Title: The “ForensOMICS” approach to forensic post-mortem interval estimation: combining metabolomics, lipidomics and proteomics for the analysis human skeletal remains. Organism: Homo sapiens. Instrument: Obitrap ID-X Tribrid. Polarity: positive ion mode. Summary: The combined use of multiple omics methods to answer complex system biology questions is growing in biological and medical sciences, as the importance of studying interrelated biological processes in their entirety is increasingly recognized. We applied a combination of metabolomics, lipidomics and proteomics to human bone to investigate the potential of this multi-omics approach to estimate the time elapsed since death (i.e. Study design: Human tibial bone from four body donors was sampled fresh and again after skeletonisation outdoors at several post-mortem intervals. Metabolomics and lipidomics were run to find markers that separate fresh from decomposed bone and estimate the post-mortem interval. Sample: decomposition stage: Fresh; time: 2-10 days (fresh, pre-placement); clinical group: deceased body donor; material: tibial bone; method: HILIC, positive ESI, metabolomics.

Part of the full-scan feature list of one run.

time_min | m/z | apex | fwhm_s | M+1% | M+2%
3.11 | 281.089 | 6.8e4 | 4 | - | -
3.11 | 230.174 | 6.6e4 | 6 | - | -
3.11 | 140.070 | 6.2e4 | 5 | - | -
3.11 | 991.493 | 6.2e4 | 2 | - | -
3.11 | 530.317 | 5.8e4 | 3 | - | -
3.11 | 273.084 | 5.4e4 | 4 | - | -
3.11 | 537.534 | 4.1e4 | 12 | - | -
3.12 | 197.128 | 1.7e5 | 5 | - | -
3.12 | 270.144 | 1.7e5 | 5 | - | -
3.12 | 153.065 | 1.5e5 | 4 | - | -
3.12 | 309.152 | 1.5e5 | 5 | - | -
3.12 | 771.349 | 1.2e5 | 4 | 36 | -
3.12 | 127.122 | 1.2e5 | 5 | - | -
3.12 | 350.093 | 9.3e4 | 6 | - | -
3.12 | 336.152 | 7.2e4 | 8 | - | -
3.12 | 268.165 | 6.3e4 | 4 | - | -
3.12 | 199.107 | 6.0e4 | 5 | - | -
3.12 | 157.097 | 5.6e4 | 5 | - | -
3.12 | 754.440 | 5.4e4 | 5 | - | -
3.12 | 888.108 | 4.4e4 | 17 | - | -
3.12 | 484.275 | 4.3e4 | 4 | - | -
3.12 | 287.170 | 4.3e4 | 8 | - | -
3.12 | 132.101 | 4.2e4 | 4 | - | -
3.13 | 284.123 | 1.6e5 | 5 | - | -
3.13 | 401.202 | 9.4e4 | 5 | - | -
3.13 | 408.251 | 8.5e4 | 6 | 41 | -
3.13 | 185.091 | 7.7e4 | 5 | - | -
3.13 | 110.060 | 5.8e4 | 5 | - | -
3.13 | 306.105 | 5.2e4 | 4 | - | -
3.14 | 224.100 | 2.9e5 | 4 | - | -
3.14 | 192.138 | 1.5e5 | 6 | - | -
3.14 | 204.134 | 1.3e5 | 3 | - | -
3.14 | 430.264 | 1.3e5 | 8 | 34 | -
3.14 | 184.107 | 1.1e5 | 4 | - | -
3.14 | 314.170 | 1.1e5 | 8 | - | -
3.14 | 115.086 | 1.0e5 | 3 | - | -
3.14 | 452.277 | 9.8e4 | 5 | - | -
3.14 | 393.311 | 9.0e4 | 3 | - | -
3.14 | 269.123 | 7.3e4 | 2 | - | -
3.14 | 464.372 | 6.9e4 | 5 | - | -
3.14 | 202.118 | 6.3e4 | 2 | - | -
3.14 | 240.133 | 6.2e4 | 6 | - | -
3.14 | 201.975 | 5.8e4 | 7 | - | -
3.14 | 383.228 | 5.7e4 | 5 | - | -
3.14 | 273.155 | 4.9e4 | 3 | - | -
3.14 | 315.165 | 4.9e4 | 3 | - | -
3.14 | 284.159 | 4.7e4 | 6 | - | -
3.14 | 158.081 | 4.2e4 | 12 | - | -
3.15 | 299.170 | 1.2e5 | 4 | - | -
3.15 | 287.097 | 5.4e4 | 9 | - | -
3.15 | 359.228 | 4.2e4 | 3 | - | -
3.17 | 324.115 | 1.1e5 | 5 | - | -
3.17 | 372.075 | 5.1e4 | 8 | - | -
3.17 | 347.192 | 5.1e4 | 4 | - | -
3.17 | 122.096 | 4.9e4 | 15 | - | -
3.17 | 100.075 | 4.0e4 | 6 | - | -
3.18 | 302.134 | 1.2e5 | 5 | - | -
3.18 | 292.211 | 9.9e4 | 6 | - | -
3.18 | 474.290 | 9.8e4 | 6 | 39 | -
3.18 | 496.303 | 9.2e4 | 6 | 31 | -
3.18 | 128.070 | 7.7e4 | 6 | - | -
3.18 | 183.112 | 5.2e4 | 3 | - | -
3.18 | 125.107 | 4.7e4 | 11 | - | -
3.18 | 213.170 | 4.7e4 | 2 | - | -
3.19 | 130.133 | 4.9e4 | 4 | - | -
3.20 | 127.050 | 7.7e4 | 5 | - | -
3.22 | 410.170 | 3.0e5 | 4 | 19 | -
3.22 | 578.412 | 1.1e5 | 13 | - | -
3.22 | 385.207 | 1.1e5 | 9 | - | -
3.22 | 407.189 | 1.0e5 | 7 | - | -
3.22 | 540.328 | 1.0e5 | 7 | 37 | -
3.22 | 518.315 | 7.9e4 | 9 | 64 | -
3.22 | 160.096 | 6.2e4 | 12 | - | -
3.22 | 328.149 | 5.8e4 | 5 | - | -
3.22 | 288.154 | 4.7e4 | 10 | - | -
3.22 | 627.434 | 4.5e4 | 7 | - | -
3.22 | 327.165 | 4.1e4 | 7 | - | -
3.23 | 219.174 | 4.4e4 | 5 | - | -
3.24 | 341.180 | 1.7e5 | 6 | - | -
3.24 | 386.238 | 9.8e4 | 6 | - | -
3.24 | 169.033 | 6.5e4 | 4 | - | -
3.25 | 363.162 | 2.3e5 | 4 | 15 | -
3.25 | 153.065 | 8.1e4 | 5 | - | -
3.25 | 295.175 | 4.3e4 | 3 | - | -
3.25 | 245.185 | 4.1e4 | 3 | - | -
3.27 | 228.133 | 1.3e5 | 5 | - | -
3.27 | 211.107 | 1.2e5 | 5 | - | -
3.28 | 297.153 | 2.6e5 | 5 | 17 | -
3.28 | 314.180 | 2.5e5 | 5 | 15 | -
3.28 | 250.115 | 2.4e5 | 4 | - | -
3.28 | 259.176 | 1.9e5 | 4 | - | -
3.28 | 449.211 | 1.6e5 | 2 | - | -
3.28 | 342.211 | 1.5e5 | 4 | - | -
3.28 | 252.074 | 1.3e5 | 4 | - | -
3.28 | 179.130 | 1.2e5 | 3 | - | -
3.28 | 583.074 | 1.1e5 | 2 | - | -
3.28 | 316.149 | 1.1e5 | 5 | - | -
3.28 | 196.107 | 9.7e4 | 4 | - | -
3.28 | 564.265 | 9.2e4 | 5 | 31 | -
3.28 | 584.355 | 8.4e4 | 5 | 45 | -
3.28 | 562.341 | 7.9e4 | 8 | - | -
3.28 | 140.070 | 7.1e4 | 5 | - | -
3.28 | 924.137 | 7.0e4 | 18 | - | -
3.28 | 606.368 | 6.1e4 | 8 | - | -
3.28 | 304.211 | 5.2e4 | 9 | - | -
3.28 | 436.179 | 5.1e4 | 6 | - | -
3.28 | 115.122 | 5.1e4 | 5 | - | -
3.28 | 909.619 | 5.0e4 | 5 | - | -
3.28 | 286.186 | 5.0e4 | 2 | - | -
3.28 | 272.171 | 5.0e4 | 3 | - | -
3.28 | 355.207 | 4.6e4 | 2 | - | -
3.28 | 176.118 | 4.4e4 | 3 | - | -
3.28 | 553.485 | 4.3e4 | 3 | - | -
3.28 | 602.942 | 4.1e4 | 29 | - | -
3.29 | 338.131 | 8.9e4 | 5 | - | -
3.29 | 668.981 | 6.0e4 | 8 | - | -
3.29 | 848.512 | 4.1e4 | 4 | - | -
3.32 | 178.126 | 7.9e4 | 2 | - | -
3.32 | 321.152 | 6.4e4 | 5 | - | -
3.32 | 690.994 | 5.1e4 | 27 | - | -
3.32 | 665.794 | 4.7e4 | 7 | - | -
3.33 | 224.100 | 5.9e4 | 6 | - | -
3.33 | 248.100 | 4.1e4 | 5 | - | -
3.34 | 282.144 | 4.1e4 | 4 | - | -
3.35 | 253.127 | 2.9e5 | 4 | 9 | -
3.35 | 298.185 | 2.3e5 | 4 | - | -
3.35 | 734.519 | 1.7e5 | 4 | - | -
3.35 | 528.404 | 1.5e5 | 6 | - | -
3.35 | 628.381 | 1.0e5 | 2 | - | -
3.35 | 362.253 | 8.9e4 | 4 | - | -
3.35 | 156.113 | 8.8e4 | 4 | - | -
3.35 | 622.439 | 8.7e4 | 10 | - | -
3.35 | 923.635 | 8.1e4 | 2 | - | -
3.35 | 471.794 | 7.6e4 | 18 | - | -
3.35 | 637.112 | 7.2e4 | 7 | - | -
3.35 | 666.467 | 6.5e4 | 19 | - | -
3.35 | 650.394 | 6.5e4 | 4 | - | -
3.35 | 464.298 | 6.5e4 | 4 | - | -
3.35 | 866.095 | 6.3e4 | 5 | - | -
3.35 | 240.231 | 6.3e4 | 5 | - | -
3.35 | 524.707 | 6.2e4 | 4 | - | -
3.35 | 397.280 | 5.9e4 | 6 | - | -
3.35 | 708.509 | 5.4e4 | 32 | - | -
3.35 | 299.170 | 5.4e4 | 5 | - | -
3.35 | 377.326 | 4.8e4 | 48 | - | -
3.35 | 892.538 | 4.8e4 | 20 | - | -
3.35 | 235.117 | 4.6e4 | 3 | - | -
3.35 | 122.096 | 4.4e4 | 6 | - | -
3.35 | 198.123 | 4.0e4 | 3 | - | -
3.35 | 123.964 | 4.0e4 | 33 | - | -
3.36 | 685.563 | 4.6e4 | 5 | - | -
3.36 | 420.404 | 4.2e4 | 32 | - | -
3.37 | 580.929 | 4.7e4 | 19 | - | -
3.37 | 151.061 | 4.3e4 | 3 | - | -
3.38 | 142.122 | 9.7e4 | 6 | - | -
3.38 | 578.745 | 4.1e4 | 6 | - | -
3.39 | 397.207 | 8.5e4 | 6 | - | -
3.41 | 231.083 | 3.0e5 | 6 | 10 | -
3.41 | 836.084 | 3.0e5 | 4 | 18 | -
3.41 | 505.890 | 2.9e5 | 23 | - | -
3.41 | 548.726 | 2.7e5 | 4 | - | -
3.41 | 860.663 | 2.5e5 | 22 | 52 | -
3.41 | 799.554 | 2.3e5 | 8 | - | -
3.41 | 816.638 | 2.2e5 | 14 | - | -
3.41 | 778.043 | 2.2e5 | 22 | - | -
3.41 | 712.506 | 2.1e5 | 10 | - | -
3.41 | 102.127 | 2.1e5 | 4 | - | -
3.41 | 624.454 | 1.7e5 | 13 | - | -
3.41 | 728.586 | 1.6e5 | 18 | - | -
3.41 | 879.609 | 1.6e5 | 10 | 92 | -
3.41 | 731.456 | 1.5e5 | 2 | - | -
3.41 | 843.580 | 1.4e5 | 4 | 34 | -
3.41 | 920.684 | 1.4e5 | 20 | - | -
3.41 | 821.568 | 1.4e5 | 9 | - | -
3.41 | 858.599 | 1.3e5 | 2 | - | -
3.41 | 665.918 | 1.3e5 | 3 | - | -
3.41 | 749.036 | 1.3e5 | 9 | - | -
3.41 | 596.508 | 1.2e5 | 8 | 30 | -
3.41 | 744.581 | 1.2e5 | 3 | - | -
3.41 | 552.482 | 1.2e5 | 8 | - | -
3.41 | 536.401 | 1.1e5 | 4 | - | -
3.41 | 656.528 | 1.1e5 | 4 | 30 | -
3.41 | 508.455 | 1.0e5 | 14 | - | -
3.41 | 254.159 | 1.0e5 | 3 | - | -
3.41 | 521.334 | 9.7e4 | 17 | - | -
3.41 | 636.444 | 8.6e4 | 2 | - | -
3.41 | 452.393 | 8.2e4 | 13 | - | -
3.41 | 455.260 | 8.1e4 | 6 | - | -
3.41 | 492.376 | 7.9e4 | 4 | - | -
3.41 | 640.736 | 7.5e4 | 4 | - | -
3.41 | 556.440 | 7.5e4 | 3 | - | -
3.41 | 209.101 | 7.5e4 | 6 | - | -
3.41 | 902.626 | 7.4e4 | 7 | - | -
3.41 | 345.230 | 7.2e4 | 7 | - | -
3.41 | 833.636 | 7.2e4 | 10 | - | -
3.41 | 713.007 | 7.1e4 | 9 | - | -
3.41 | 355.160 | 7.0e4 | 5 | - | -
3.41 | 965.714 | 6.7e4 | 10 | - | -
3.41 | 646.968 | 6.5e4 | 3 | - | -
3.41 | 848.512 | 6.3e4 | 10 | 56 | -
3.41 | 716.434 | 6.3e4 | 15 | - | -
3.41 | 185.091 | 6.1e4 | 11 | - | -
3.41 | 924.638 | 6.1e4 | 5 | - | -
3.41 | 859.100 | 6.0e4 | 5 | - | -
3.41 | 305.302 | 5.9e4 | 19 | - | -
3.41 | 641.537 | 5.5e4 | 25 | - | -
3.41 | 627.100 | 5.5e4 | 12 | - | -
3.41 | 887.606 | 5.5e4 | 13 | 144 | -
3.41 | 480.425 | 5.4e4 | 25 | - | -
3.41 | 653.412 | 5.4e4 | 21 | - | -
3.41 | 582.369 | 5.1e4 | 10 | - | -
3.41 | 622.771 | 5.0e4 | 5 | - | -
3.41 | 700.424 | 4.9e4 | 4 | - | -
3.41 | 333.299 | 4.9e4 | 23 | - | -
3.41 | 384.224 | 4.7e4 | 8 | - | -
3.41 | 137.107 | 4.7e4 | 3 | - | -
3.41 | 458.260 | 4.7e4 | 6 | - | -
3.41 | 906.696 | 4.6e4 | 31 | - | -
3.41 | 268.089 | 4.6e4 | 5 | - | -
3.41 | 380.336 | 4.6e4 | 18 | - | -
3.41 | 483.407 | 4.5e4 | 10 | - | -
3.41 | 656.399 | 4.3e4 | 4 | - | -
3.41 | 842.022 | 4.2e4 | 6 | - | -
3.41 | 406.205 | 4.2e4 | 7 | - | -
3.41 | 600.466 | 4.2e4 | 24 | - | -
3.41 | 950.722 | 4.1e4 | 17 | - | -
3.42 | 240.133 | 4.0e4 | 5 | - | -
3.43 | 228.133 | 8.4e4 | 5 | - | -
3.43 | 250.115 | 6.6e4 | 6 | - | -
3.43 | 115.086 | 5.9e4 | 5 | - | -
3.43 | 665.794 | 4.2e4 | 15 | 89 | -
3.44 | 607.093 | 1.3e5 | 5 | - | -
3.44 | 328.149 | 1.2e5 | 6 | - | -
3.44 | 483.877 | 1.1e5 | 9 | - | -
3.44 | 231.169 | 8.9e4 | 6 | - | -
3.44 | 722.507 | 7.8e4 | 8 | - | -
3.44 | 612.759 | 7.1e4 | 15 | - | -
3.44 | 554.392 | 7.1e4 | 4 | - | -
3.44 | 779.047 | 6.5e4 | 3 | - | -
3.44 | 880.612 | 6.4e4 | 22 | - | -
3.44 | 945.649 | 6.2e4 | 19 | - | -
3.44 | 550.919 | 5.9e4 | 7 | - | -
3.44 | 130.162 | 4.7e4 | 14 | - | -
3.44 | 862.670 | 4.2e4 | 5 | - | -
3.46 | 272.159 | 1.0e5 | 5 | - | -
3.46 | 294.141 | 8.8e4 | 5 | - | -
3.46 | 131.081 | 5.9e4 | 5 | - | -
3.46 | 167.081 | 5.5e4 | 5 | - | -
3.46 | 184.107 | 4.9e4 | 6 | - | -
3.46 | 171.076 | 4.1e4 | 4 | - | -
3.46 | 266.111 | 4.0e4 | 7 | - | -
3.47 | 210.084 | 2.6e5 | 4 | - | -
3.47 | 130.049 | 1.5e5 | 6 | - | -
3.47 | 246.976 | 5.0e4 | 4 | - | -
3.47 | 554.830 | 4.9e4 | 4 | - | -
3.47 | 303.073 | 4.4e4 | 5 | - | -
3.47 | 309.081 | 4.3e4 | 6 | - | -
3.48 | 118.122 | 2.5e5 | 5 | - | -
3.48 | 102.054 | 1.8e5 | 3 | - | -
3.48 | 248.091 | 9.5e4 | 5 | - | -
3.48 | 114.054 | 4.4e4 | 7 | - | -
3.49 | 213.123 | 9.3e4 | 9 | - | -
3.49 | 229.098 | 9.0e4 | 3 | - | -
3.49 | 247.107 | 5.8e4 | 4 | - | -
3.49 | 299.170 | 5.7e4 | 4 | - | -
3.49 | 121.039 | 4.5e4 | 6 | - | -
3.50 | 324.115 | 2.1e5 | 5 | - | -
3.50 | 857.596 | 2.0e5 | 6 | - | -
3.50 | 709.443 | 1.6e5 | 2 | 66 | -
3.50 | 282.144 | 1.5e5 | 4 | - | -
3.50 | 227.102 | 1.3e5 | 5 | - | -
3.50 | 491.874 | 1.3e5 | 25 | - | -
3.50 | 822.069 | 1.2e5 | 9 | - | -
3.50 | 506.391 | 1.1e5 | 8 | - | -
3.50 | 773.616 | 8.9e4 | 6 | - | -
3.50 | 401.261 | 8.9e4 | 5 | - | -
3.50 | 651.453 | 8.5e4 | 3 | - | -
3.50 | 453.342 | 8.1e4 | 8 | - | -
3.50 | 321.152 | 7.7e4 | 5 | - | -
3.50 | 512.414 | 7.4e4 | 7 | - | -
3.50 | 655.879 | 6.9e4 | 4 | - | -
3.50 | 468.388 | 6.8e4 | 6 | - | -
3.50 | 735.021 | 6.7e4 | 9 | - | -
3.50 | 757.033 | 6.6e4 | 5 | - | -
3.50 | 153.063 | 6.6e4 | 5 | - | -
3.50 | 583.742 | 5.8e4 | 5 | - | -
3.50 | 564.070 | 5.7e4 | 12 | - | -
3.50 | 128.070 | 5.7e4 | 12 | - | -
3.50 | 311.134 | 5.5e4 | 4 | - | -
3.50 | 347.192 | 5.4e4 | 5 | - | -
3.50 | 151.061 | 5.1e4 | 5 | - | -
3.50 | 486.234 | 5.0e4 | 5 | - | -
3.50 | 360.187 | 5.0e4 | 3 | - | -
3.50 | 142.097 | 5.0e4 | 3 | - | -
3.50 | 701.558 | 4.9e4 | 11 | - | -
3.50 | 569.066 | 4.9e4 | 3 | - | -
3.50 | 138.066 | 4.7e4 | 9 | - | -
3.50 | 156.138 | 4.5e4 | 8 | - | -
3.50 | 280.096 | 4.5e4 | 30 | - | -
3.50 | 651.788 | 4.3e4 | 9 | - | -
3.50 | 323.170 | 4.2e4 | 4 | - | -
3.50 | 254.149 | 4.1e4 | 7 | - | -
3.52 | 116.118 | 1.6e5 | 5 | - | -
3.52 | 577.365 | 9.0e4 | 18 | 108 | -
3.52 | 612.424 | 5.3e4 | 21 | - | -
3.52 | 278.112 | 4.5e4 | 5 | - | -
3.53 | 836.586 | 1.2e5 | 14 | - | -
3.53 | 173.461 | 1.2e5 | 4 | - | -
3.53 | 593.086 | 9.6e4 | 10 | - | -
3.53 | 276.170 | 9.2e4 | 5 | - | -
3.53 | 423.274 | 8.9e4 | 5 | - | -
3.53 | 609.384 | 8.6e4 | 5 | - | -
3.53 | 111.091 | 8.5e4 | 15 | - | -
3.53 | 572.931 | 6.8e4 | 4 | - | -
3.53 | 445.287 | 6.7e4 | 15 | 45 | -
3.53 | 666.129 | 6.2e4 | 8 | - | -
3.53 | 113.107 | 5.7e4 | 4 | - | -
3.53 | 804.487 | 5.7e4 | 9 | - | -
3.53 | 385.378 | 5.7e4 | 3 | - | -
3.53 | 760.461 | 5.1e4 | 14 | - | -
3.53 | 130.163 | 5.0e4 | 5 | - | -
3.53 | 697.438 | 4.7e4 | 6 | - | -
3.53 | 414.321 | 4.7e4 | 5 | - | -
3.53 | 784.487 | 4.2e4 | 9 | - | -
3.53 | 149.070 | 4.1e4 | 3 | - | -
3.55 | 256.128 | 1.8e5 | 6 | - | -
3.55 | 295.137 | 1.7e5 | 6 | - | -
3.55 | 534.051 | 1.7e5 | 5 | - | -
3.55 | 902.124 | 1.1e5 | 9 | - | -
3.55 | 800.558 | 9.3e4 | 14 | - | -
3.55 | 598.083 | 8.6e4 | 9 | - | -
3.55 | 514.389 | 7.4e4 | 9 | - | -
3.55 | 273.155 | 7.0e4 | 6 | - | -
3.55 | 436.399 | 5.2e4 | 29 | - | -
3.55 | 553.019 | 4.3e4 | 8 | - | -
3.55 | 683.498 | 4.0e4 | 3 | - | -
3.56 | 383.265 | 6.1e4 | 8 | - | -
3.57 | 215.138 | 1.3e5 | 5 | - | -
3.58 | 179.970 | 8.5e4 | 3 | - | -
3.59 | 708.509 | 4.1e4 | 6 | - | -
3.60 | 138.091 | 2.5e5 | 5 | - | -
3.60 | 116.106 | 1.8e5 | 5 | - | -
3.60 | 584.354 | 1.3e5 | 2 | 44 | -
3.60 | 660.984 | 1.3e5 | 2 | - | -
3.60 | 606.368 | 1.0e5 | 4 | 45 | -
3.60 | 187.057 | 1.0e5 | 5 | - | -
3.60 | 562.341 | 9.0e4 | 7 | - | -
3.60 | 643.906 | 8.5e4 | 10 | - | -
3.60 | 518.315 | 7.6e4 | 6 | - | -
3.60 | 215.102 | 7.0e4 | 5 | - | -
3.60 | 540.329 | 6.7e4 | 10 | 47 | -
3.60 | 820.008 | 6.1e4 | 3 | - | -
3.60 | 519.041 | 6.1e4 | 9 | - | -
3.60 | 314.170 | 5.8e4 | 11 | - | -
3.60 | 543.338 | 4.8e4 | 10 | - | -
3.60 | 422.383 | 4.4e4 | 3 | - | -
3.60 | 379.248 | 4.4e4 | 3 | - | -
3.60 | 484.378 | 4.1e4 | 7 | - | -
3.60 | 123.091 | 4.1e4 | 3 | - | -
3.61 | 174.123 | 2.1e5 | 4 | - | -
3.61 | 304.299 | 1.8e5 | 53 | - | -
3.61 | 628.381 | 8.4e4 | 5 | 46 | -
3.61 | 617.459 | 4.3e4 | 6 | - | -
3.61 | 574.850 | 4.0e4 | 9 | - | -
3.63 | 437.235 | 2.7e5 | 5 | - | -
3.63 | 251.099 | 8.3e4 | 5 | - | -
3.63 | 237.084 | 7.8e4 | 5 | - | -
3.63 | 613.338 | 7.1e4 | 5 | - | -
3.63 | 642.421 | 7.0e4 | 4 | - | -
3.63 | 513.411 | 5.3e4 | 8 | - | -
3.63 | 229.117 | 4.0e4 | 5 | - | -
3.64 | 349.182 | 2.6e5 | 7 | 15 | -
3.64 | 481.261 | 1.7e5 | 7 | - | -
3.64 | 299.170 | 7.2e4 | 7 | - | -
3.64 | 281.123 | 5.9e4 | 5 | - | -
3.64 | 394.212 | 4.2e4 | 5 | - | -
3.64 | 909.645 | 4.0e4 | 5 | - | -
3.65 | 573.848 | 2.6e5 | 10 | - | -
3.65 | 217.104 | 1.3e5 | 8 | - | -
3.65 | 321.152 | 1.2e5 | 5 | - | -
3.65 | 409.183 | 1.1e5 | 6 | - | -
3.65 | 219.988 | 1.1e5 | 6 | - | -
3.65 | 226.068 | 9.6e4 | 5 | - | -
3.65 | 569.312 | 9.6e4 | 5 | 35 | -
3.65 | 730.474 | 7.9e4 | 3 | 81 | -
3.65 | 752.486 | 6.9e4 | 5 | 74 | -
3.65 | 399.307 | 6.5e4 | 5 | - | -
3.65 | 268.128 | 6.4e4 | 4 | - | -
3.65 | 571.853 | 6.4e4 | 7 | - | -
3.65 | 541.260 | 6.4e4 | 6 | - | -
3.65 | 694.440 | 6.4e4 | 4 | 56 | -
3.65 | 527.843 | 6.2e4 | 9 | - | -
3.65 | 202.962 | 5.7e4 | 6 | - | -
3.65 | 997.696 | 5.6e4 | 5 | 65 | -
3.65 | 487.359 | 5.6e4 | 6 | - | -
3.65 | 796.512 | 4.8e4 | 3 | 76 | -
3.65 | 441.296 | 4.8e4 | 3 | - | -
3.65 | 236.100 | 4.7e4 | 4 | - | -
3.65 | 395.153 | 4.7e4 | 3 | - | -
3.65 | 672.429 | 4.6e4 | 3 | - | -
